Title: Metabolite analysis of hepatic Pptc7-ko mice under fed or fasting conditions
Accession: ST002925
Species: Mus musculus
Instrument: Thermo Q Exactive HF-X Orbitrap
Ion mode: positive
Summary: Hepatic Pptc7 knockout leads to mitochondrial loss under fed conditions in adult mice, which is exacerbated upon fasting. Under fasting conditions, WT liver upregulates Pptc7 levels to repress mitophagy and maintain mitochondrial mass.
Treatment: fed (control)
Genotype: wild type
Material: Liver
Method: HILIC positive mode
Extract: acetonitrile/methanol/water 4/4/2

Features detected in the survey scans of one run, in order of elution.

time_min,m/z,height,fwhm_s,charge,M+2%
7.50,836.5433,2.4e6,8,1,22
7.50,200.9966,2.1e6,14,-,-
7.50,706.5377,1.5e6,3,1,-
7.50,206.0774,1.1e6,35,-,-
7.50,240.9755,8.4e5,11,-,-
7.50,225.0294,5.7e5,19,-,-
7.50,158.9723,5.1e5,13,-,-
7.50,170.1288,4.7e5,10,-,-
7.50,185.0213,4.6e5,35,-,-
7.50,728.5223,3.8e5,4,-,-
7.50,206.0274,3.8e5,18,-,-
7.50,240.0277,2.4e5,13,-,-
7.50,357.9878,2.3e5,12,-,-
7.50,394.2923,2.3e5,12,-,-
7.50,420.3086,2.2e5,5,-,-
7.51,140.0018,2.2e6,36,-,-
7.51,344.9844,1.7e6,16,1,-
7.51,685.4356,1.6e6,20,1,11
7.51,812.5439,1.6e6,8,-,-
7.51,382.2949,1.5e6,7,1,-
7.51,281.9519,1.4e6,14,-,-
7.51,363.9548,9.0e5,10,-,-
7.51,701.4095,7.5e5,6,1,-
7.51,426.9874,6.3e5,16,-,-
7.51,280.9540,5.9e5,12,-,-
7.51,420.9704,4.8e5,16,-,-
7.51,858.5225,4.2e5,6,-,-
7.51,834.5285,4.0e5,8,-,-
7.51,437.1931,4.0e5,31,-,-
7.51,223.0082,3.7e5,18,-,-
7.51,453.1672,3.7e5,26,-,-
7.51,263.0314,3.5e5,18,-,-
7.51,339.0175,3.5e5,14,-,-
7.51,379.9940,3.2e5,17,-,-
7.51,202.9941,3.0e5,14,-,-
7.51,360.9582,2.8e5,16,-,-
7.51,192.1218,2.7e5,7,-,-
7.51,297.9260,2.6e5,12,-,-
7.51,502.9739,2.6e5,11,-,-
7.51,398.9645,2.5e5,8,-,-
